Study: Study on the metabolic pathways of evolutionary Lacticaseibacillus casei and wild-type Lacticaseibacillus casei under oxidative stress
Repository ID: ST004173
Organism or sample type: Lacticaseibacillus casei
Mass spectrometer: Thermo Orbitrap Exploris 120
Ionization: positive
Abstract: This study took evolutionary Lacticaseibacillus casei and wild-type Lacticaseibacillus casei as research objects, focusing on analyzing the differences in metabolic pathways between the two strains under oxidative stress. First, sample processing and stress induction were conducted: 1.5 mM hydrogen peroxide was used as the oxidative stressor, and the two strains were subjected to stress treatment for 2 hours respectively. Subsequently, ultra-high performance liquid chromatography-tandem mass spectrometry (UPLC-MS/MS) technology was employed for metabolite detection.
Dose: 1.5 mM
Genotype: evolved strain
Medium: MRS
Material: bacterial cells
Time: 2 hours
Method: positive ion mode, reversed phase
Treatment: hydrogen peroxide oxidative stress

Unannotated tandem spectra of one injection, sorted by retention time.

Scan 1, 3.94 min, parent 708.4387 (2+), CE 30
++ [8–33 %]: m/z 151.097	153.055	155.070	157.086	175.097	195.123	199.096	221.138	226.937	239.150	243.123	283.176	287.149	327.203	331.176	371.228
+++ [> 33 %]: m/z 177.112	229.155

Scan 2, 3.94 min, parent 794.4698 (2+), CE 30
+ [≤ 8 %]: m/z 151.097	178.115	327.204
++ [8–33 %]: m/z 153.055	157.087	175.097	181.086	195.123	199.097	221.138	226.935	239.149	243.123	283.175	287.150	419.227
+++ [> 33 %]: m/z 155.070	177.112

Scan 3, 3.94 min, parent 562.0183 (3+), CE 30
+ [≤ 8 %]: m/z 157.086	171.150
++ [8–33 %]: m/z 151.097	155.070	175.096	178.116	195.122	221.138	227.102	239.149	283.177	327.201	344.180	371.229	415.254	459.283	583.322
+++ [> 33 %]: m/z 177.112

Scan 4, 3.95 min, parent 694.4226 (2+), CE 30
+ [≤ 8 %]: m/z 151.097	331.176	507.274
++ [8–33 %]: m/z 155.070	157.086	175.097	178.116	195.122	199.096	221.138	239.149	243.124	283.175	287.150	327.201	371.229	415.253
+++ [> 33 %]: m/z 177.112

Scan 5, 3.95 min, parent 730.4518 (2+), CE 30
+ [≤ 8 %]: m/z 153.055	331.172	371.227
++ [8–33 %]: m/z 151.097	157.086	175.097	195.122	199.096	221.137	226.927	239.149	243.122	283.176	287.149	327.201	415.251
+++ [> 33 %]: m/z 155.070	177.112

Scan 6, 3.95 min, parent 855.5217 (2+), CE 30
+ [≤ 8 %]: m/z 178.116	181.087	243.123	287.149	331.175	459.279
++ [8–33 %]: m/z 155.070	157.086	175.097	195.122	199.096	221.138	239.149	283.175	327.202	371.226	415.254
+++ [> 33 %]: m/z 177.112

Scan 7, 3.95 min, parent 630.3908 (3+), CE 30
+ [≤ 8 %]: m/z 178.115
++ [8–33 %]: m/z 155.070	157.086	175.097	195.123	199.096	221.138	229.155	239.149	243.122	283.176	287.148	327.202	331.176	371.225	375.202	415.255
+++ [> 33 %]: m/z 177.112

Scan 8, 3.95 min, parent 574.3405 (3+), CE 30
++ [8–33 %]: m/z 151.097	155.070	157.086	175.096	178.115	195.123	199.096	219.148	221.139	229.155	239.149	243.123	247.145	283.175	327.204	328.221
+++ [> 33 %]: m/z 177.112	215.139

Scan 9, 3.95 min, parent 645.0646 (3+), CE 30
+ [≤ 8 %]: m/z 157.086	230.157	265.165	287.149	415.253	419.230	459.278	503.307
++ [8–33 %]: m/z 155.070	175.097	195.123	221.139	229.155	239.149	283.175	327.201	371.229
+++ [> 33 %]: m/z 177.112

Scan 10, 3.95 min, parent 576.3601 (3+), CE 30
+ [≤ 8 %]: m/z 181.086	219.124	265.165	459.279
++ [8–33 %]: m/z 151.097	155.071	157.087	175.096	178.116	195.122	221.139	239.149	243.123	283.176	327.202	371.229	415.257
+++ [> 33 %]: m/z 177.112

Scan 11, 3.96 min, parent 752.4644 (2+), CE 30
+ [≤ 8 %]: m/z 153.055	219.123	331.174	371.228	415.252
++ [8–33 %]: m/z 151.097	155.070	157.086	175.097	195.123	199.096	221.138	239.150	243.123	283.176	287.150	327.201
+++ [> 33 %]: m/z 177.112

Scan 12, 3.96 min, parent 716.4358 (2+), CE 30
++ [8–33 %]: m/z 151.097	155.070	157.086	175.096	195.122	199.096	221.138	239.149	243.123	283.175	287.149	327.201	331.176	371.227	375.200	415.253	419.228
+++ [> 33 %]: m/z 177.112

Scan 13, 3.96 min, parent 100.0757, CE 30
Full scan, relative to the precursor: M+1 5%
+ [≤ 8 %]: m/z 100.039
+++ [> 33 %]: m/z 100.076

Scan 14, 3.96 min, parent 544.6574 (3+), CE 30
+ [≤ 8 %]: m/z 283.174	437.239
++ [8–33 %]: m/z 151.096	155.071	157.086	175.096	181.087	195.123	199.096	221.139	226.921	229.155	239.149	263.140	481.268	525.288	1145.226
+++ [> 33 %]: m/z 177.112

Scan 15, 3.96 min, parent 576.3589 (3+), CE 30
+ [≤ 8 %]: m/z 151.097	219.123
++ [8–33 %]: m/z 155.070	155.099	157.086	175.097	178.116	195.123	199.097	221.139	239.149	243.124	283.174	327.202	371.229	415.255	459.282
+++ [> 33 %]: m/z 177.112

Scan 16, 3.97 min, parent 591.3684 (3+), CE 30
+ [≤ 8 %]: m/z 178.116	226.943	243.122	287.151	459.281
++ [8–33 %]: m/z 151.097	155.070	157.086	175.097	195.122	199.096	221.138	239.149	283.175	327.201	371.226	415.255
+++ [> 33 %]: m/z 177.112

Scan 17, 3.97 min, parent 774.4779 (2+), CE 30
++ [8–33 %]: m/z 151.097	155.070	157.086	175.096	181.086	195.123	199.097	221.139	226.930	239.150	243.122	283.177	287.149	327.201	331.176	371.227	415.254
+++ [> 33 %]: m/z 177.112

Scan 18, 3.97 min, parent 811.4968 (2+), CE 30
+ [≤ 8 %]: m/z 265.165	638.350	1033.606
++ [8–33 %]: m/z 155.070	157.086	175.097	221.139	239.148	243.122	263.140	264.142	283.175	287.148	327.202	360.191	361.196	371.225
+++ [> 33 %]: m/z 177.112

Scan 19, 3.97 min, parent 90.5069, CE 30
+ [≤ 8 %]: m/z 72.081
+++ [> 33 %]: m/z 44.049

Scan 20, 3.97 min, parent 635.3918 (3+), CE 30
+ [≤ 8 %]: m/z 287.145
++ [8–33 %]: m/z 151.097	155.070	157.086	175.097	195.123	199.097	221.138	229.154	239.149	243.123	261.123	283.175	327.201	331.176	371.228	415.253
+++ [> 33 %]: m/z 177.112

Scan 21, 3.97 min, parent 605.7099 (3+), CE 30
+ [≤ 8 %]: m/z 151.097	178.116	265.166
++ [8–33 %]: m/z 155.070	175.096	195.123	199.097	215.138	221.138	226.941	239.149	243.124	283.175	327.202	371.227	415.253	503.306
+++ [> 33 %]: m/z 177.112

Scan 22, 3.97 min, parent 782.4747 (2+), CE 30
+ [≤ 8 %]: m/z 419.227
++ [8–33 %]: m/z 155.070	157.086	175.096	178.116	195.123	199.096	221.138	239.149	243.123	283.176	287.149	327.203	331.176	371.228	375.201	415.256
+++ [> 33 %]: m/z 177.112

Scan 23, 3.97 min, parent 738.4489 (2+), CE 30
+ [≤ 8 %]: m/z 151.096	375.200
++ [8–33 %]: m/z 155.070	157.086	175.097	195.122	199.097	221.140	239.149	243.123	283.175	287.149	327.199	331.175	371.227	415.253	419.228
+++ [> 33 %]: m/z 177.112

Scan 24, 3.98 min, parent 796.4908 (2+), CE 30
+ [≤ 8 %]: m/z 178.116
++ [8–33 %]: m/z 151.097	155.070	157.086	175.096	181.085	195.123	199.097	215.140	221.139	239.149	243.123	283.175	327.202	331.174	371.228	375.198
+++ [> 33 %]: m/z 177.112

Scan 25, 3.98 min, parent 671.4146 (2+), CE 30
+ [≤ 8 %]: m/z 177.112	195.111	199.144	245.128	279.170	342.181	360.192	474.278
++ [8–33 %]: m/z 376.223
+++ [> 33 %]: m/z 473.276

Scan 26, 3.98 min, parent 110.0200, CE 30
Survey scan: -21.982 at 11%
+ [≤ 8 %]: m/z 82.997	97.009	99.013
++ [8–33 %]: m/z 42.034	68.993	78.999	89.008	90.008	98.014
+++ [> 33 %]: m/z 77.999	87.004	88.004	110.020

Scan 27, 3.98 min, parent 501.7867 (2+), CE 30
+ [≤ 8 %]: m/z 131.070	183.149
++ [8–33 %]: m/z 111.044	120.081	136.076	155.082	177.111	213.160	217.134	245.129	261.124	286.177	399.202	562.265
+++ [> 33 %]: m/z 133.086	185.165	229.155	383.229

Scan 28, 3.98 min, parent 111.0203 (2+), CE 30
+ [≤ 8 %]: m/z 69.994	79.997	83.997	89.002	90.008	91.009	91.505	97.009	100.014
++ [8–33 %]: m/z 100.510	115.964	133.975	138.980
+++ [> 33 %]: m/z 78.999	88.004	90.507	99.512	111.020

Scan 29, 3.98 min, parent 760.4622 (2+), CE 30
+ [≤ 8 %]: m/z 157.086	375.203
++ [8–33 %]: m/z 151.096	155.070	175.097	195.122	199.097	221.137	239.150	243.124	283.175	287.149	327.201	371.226	415.256	419.227	459.283
+++ [> 33 %]: m/z 177.112

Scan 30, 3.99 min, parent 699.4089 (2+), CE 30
+ [≤ 8 %]: m/z 178.116	970.121
++ [8–33 %]: m/z 151.097	153.055	157.085	175.097	195.122	199.096	229.154	239.149	243.123	283.175	287.149	327.201	331.178	375.202
+++ [> 33 %]: m/z 155.070	177.112

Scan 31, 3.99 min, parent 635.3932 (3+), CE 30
+ [≤ 8 %]: m/z 219.123
++ [8–33 %]: m/z 151.097	155.070	157.086	175.097	195.123	199.097	221.139	229.154	233.128	239.148	243.123	261.124	283.175	287.148	327.201	371.227
+++ [> 33 %]: m/z 177.112

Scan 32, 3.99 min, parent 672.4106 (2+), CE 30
+ [≤ 8 %]: m/z 175.097	195.124	199.096	239.149	245.129	246.132	279.170	283.174	287.148	327.202	360.191	361.196
++ [8–33 %]: m/z 155.070	177.112	376.224	377.226
+++ [> 33 %]: m/z 473.276	474.279

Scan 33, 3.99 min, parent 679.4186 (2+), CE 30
+ [≤ 8 %]: m/z 147.102	157.086	226.941	415.253
++ [8–33 %]: m/z 151.096	155.070	175.097	195.123	199.097	221.139	239.148	243.123	283.175	287.149	327.202	331.173	371.227
+++ [> 33 %]: m/z 177.112

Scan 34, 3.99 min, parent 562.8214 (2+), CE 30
++ [8–33 %]: m/z 118.086	120.081	199.144	229.118	342.181	472.293	486.273	555.331	566.298	584.328	809.418
+++ [> 33 %]: m/z 133.086	171.149	199.108	227.103	344.181	455.267	583.324

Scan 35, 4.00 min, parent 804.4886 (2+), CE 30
+ [≤ 8 %]: m/z 151.097	157.086	199.095	419.229	1272.282
++ [8–33 %]: m/z 155.071	175.096	181.085	195.123	221.139	226.944	239.149	283.175	287.150	327.202	371.228	415.254
+++ [> 33 %]: m/z 177.112

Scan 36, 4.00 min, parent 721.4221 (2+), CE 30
++ [8–33 %]: m/z 175.096	178.116	195.123	199.096	219.121	221.140	239.150	283.175	287.150	327.204	331.174	365.678	571.336	867.234
+++ [> 33 %]: m/z 155.071	177.112	360.192	361.196

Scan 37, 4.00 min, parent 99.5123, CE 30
++ [8–33 %]: m/z 83.013	83.049
+++ [> 33 %]: m/z 58.029	69.034	72.044	82.065	83.085

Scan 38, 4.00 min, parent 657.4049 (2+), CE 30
++ [8–33 %]: m/z 151.096	153.055	157.087	175.097	195.123	199.098	221.139	239.149	243.124	283.175	327.202	360.192	371.227	375.202	415.253
+++ [> 33 %]: m/z 137.059	155.070	177.112

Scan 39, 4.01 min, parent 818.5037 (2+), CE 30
++ [8–33 %]: m/z 155.070	172.171	175.097	195.123	221.137	229.901	239.148	243.124	283.176	327.202	331.176	360.192	445.678	727.639	815.720	1213.150	1406.047
+++ [> 33 %]: m/z 177.112

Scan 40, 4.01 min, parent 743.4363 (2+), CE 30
++ [8–33 %]: m/z 155.071	157.086	175.096	181.087	195.124	199.098	230.114	239.148	272.557	287.147	375.197	413.304	450.232	634.933
+++ [> 33 %]: m/z 177.112

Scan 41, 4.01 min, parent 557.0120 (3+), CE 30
+ [≤ 8 %]: m/z 151.097	375.202	415.253
++ [8–33 %]: m/z 155.070	157.086	175.096	195.123	199.097	221.139	226.939	229.154	239.149	243.124	283.175	327.204	371.230	459.280
+++ [> 33 %]: m/z 177.112

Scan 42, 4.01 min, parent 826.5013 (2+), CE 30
+ [≤ 8 %]: m/z 181.088	187.435	199.095
++ [8–33 %]: m/z 155.071	157.086	175.097	178.116	195.123	221.138	239.149	243.124	283.175	287.148	327.202	371.227	415.250
+++ [> 33 %]: m/z 177.112	566.551

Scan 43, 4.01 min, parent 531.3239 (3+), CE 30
++ [8–33 %]: m/z 153.054	195.124	209.859	219.099	219.123	221.139	230.158	239.148	277.216	287.149	327.200	371.230	389.579	641.729	1277.984
+++ [> 33 %]: m/z 155.070	177.112	229.154

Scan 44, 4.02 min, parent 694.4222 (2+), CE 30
+ [≤ 8 %]: m/z 178.115
++ [8–33 %]: m/z 151.097	155.070	157.086	175.096	195.123	199.096	215.139	221.138	239.149	243.123	283.175	287.149	327.202	331.175	375.203	415.252
+++ [> 33 %]: m/z 177.112

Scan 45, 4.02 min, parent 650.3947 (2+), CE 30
++ [8–33 %]: m/z 137.060	151.096	157.087	175.097	178.116	195.123	199.097	221.138	226.920	226.944	239.148	243.122	283.175	327.203	415.254	552.536
+++ [> 33 %]: m/z 155.070	177.112

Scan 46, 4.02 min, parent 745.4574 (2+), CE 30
+ [≤ 8 %]: m/z 174.353	181.542
++ [8–33 %]: m/z 155.071	159.194	175.097	195.123	199.096	219.123	221.138	239.149	243.124	283.175	287.148	327.204	331.174	371.223	415.255
+++ [> 33 %]: m/z 177.112

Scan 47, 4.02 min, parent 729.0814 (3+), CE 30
++ [8–33 %]: m/z 229.119	472.294	835.478	934.546
+++ [> 33 %]: m/z 177.112	199.108	200.139	227.103	342.181	344.182	455.267	583.324	584.329	638.350	834.475	926.498	933.540	1032.604

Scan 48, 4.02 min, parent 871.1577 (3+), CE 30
++ [8–33 %]: m/z 199.107	226.119	340.162	342.183	345.185	453.245	455.268	584.325	620.339	638.350	653.363	927.504	933.540
+++ [> 33 %]: m/z 227.103	344.182	583.324	926.495	1032.601

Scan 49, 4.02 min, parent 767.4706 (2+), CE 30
++ [8–33 %]: m/z 151.096	155.070	157.086	175.097	195.123	202.999	221.138	239.150	243.124	253.810	283.175	327.202	371.229	459.285	545.483
+++ [> 33 %]: m/z 177.112

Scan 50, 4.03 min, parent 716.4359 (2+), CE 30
++ [8–33 %]: m/z 155.070	157.086	175.096	195.123	199.097	211.145	221.138	239.150	243.124	283.175	287.150	326.206	327.201	371.225	391.160	415.254	459.280
+++ [> 33 %]: m/z 177.112

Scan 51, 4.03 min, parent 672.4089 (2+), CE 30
+ [≤ 8 %]: m/z 175.098	178.116	226.927	331.175	361.196	371.226	376.224
++ [8–33 %]: m/z 151.098	155.070	195.123	221.138	239.151	243.124	283.175	377.225
+++ [> 33 %]: m/z 177.112	473.275	474.280

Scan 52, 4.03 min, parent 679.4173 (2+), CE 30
++ [8–33 %]: m/z 155.070	157.086	175.097	178.115	195.123	199.095	213.047	219.123	221.139	239.148	243.123	261.124	283.174	327.202	354.201	371.228	384.920
+++ [> 33 %]: m/z 177.112

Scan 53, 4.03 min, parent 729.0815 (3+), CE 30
++ [8–33 %]: m/z 177.113	199.107	472.294	835.481	934.541	1033.611
+++ [> 33 %]: m/z 200.139	227.103	342.182	344.182	455.266	583.324	584.326	638.351	834.472	926.497	933.539	1032.611

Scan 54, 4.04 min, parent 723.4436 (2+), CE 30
+ [≤ 8 %]: m/z 181.085
++ [8–33 %]: m/z 155.071	157.087	175.097	195.123	221.138	239.149	243.123	283.175	415.254	419.229	1353.572
+++ [> 33 %]: m/z 177.112

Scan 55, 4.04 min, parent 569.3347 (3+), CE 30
++ [8–33 %]: m/z 155.070	175.097	195.123	199.096	221.140	239.149	283.175	327.201	331.175	337.224	390.586	459.277	571.306	716.121
+++ [> 33 %]: m/z 177.112	230.114

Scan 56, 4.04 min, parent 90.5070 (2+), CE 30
+ [≤ 8 %]: m/z 72.081
+++ [> 33 %]: m/z 44.049

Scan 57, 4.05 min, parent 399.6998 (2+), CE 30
+ [≤ 8 %]: m/z 86.097	89.060	120.081	162.091	233.165	261.160	264.123	282.134	287.171	311.176
++ [8–33 %]: m/z 85.028	136.076	233.128	261.124	275.176	303.171	359.197
+++ [> 33 %]: m/z 116.071

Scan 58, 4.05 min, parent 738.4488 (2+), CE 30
+ [≤ 8 %]: m/z 419.222	459.289
++ [8–33 %]: m/z 155.070	157.086	175.097	195.123	199.097	221.137	229.155	239.149	243.122	283.175	287.149	327.202	371.229	375.203	599.222
+++ [> 33 %]: m/z 177.112

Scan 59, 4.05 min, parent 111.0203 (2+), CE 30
+ [≤ 8 %]: m/z 69.994	79.997	83.997	89.002	91.009	91.505	97.010	100.014	131.534
++ [8–33 %]: m/z 100.510	115.964	133.975	138.980
+++ [> 33 %]: m/z 78.999	88.004	90.507	99.512	111.020

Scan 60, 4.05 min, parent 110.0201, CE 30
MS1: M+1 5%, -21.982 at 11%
+ [≤ 8 %]: m/z 69.994	82.997	96.009	97.010	99.013
++ [8–33 %]: m/z 42.034	68.993	78.999	89.008	90.008	98.014
+++ [> 33 %]: m/z 77.999	87.004	88.004	110.020
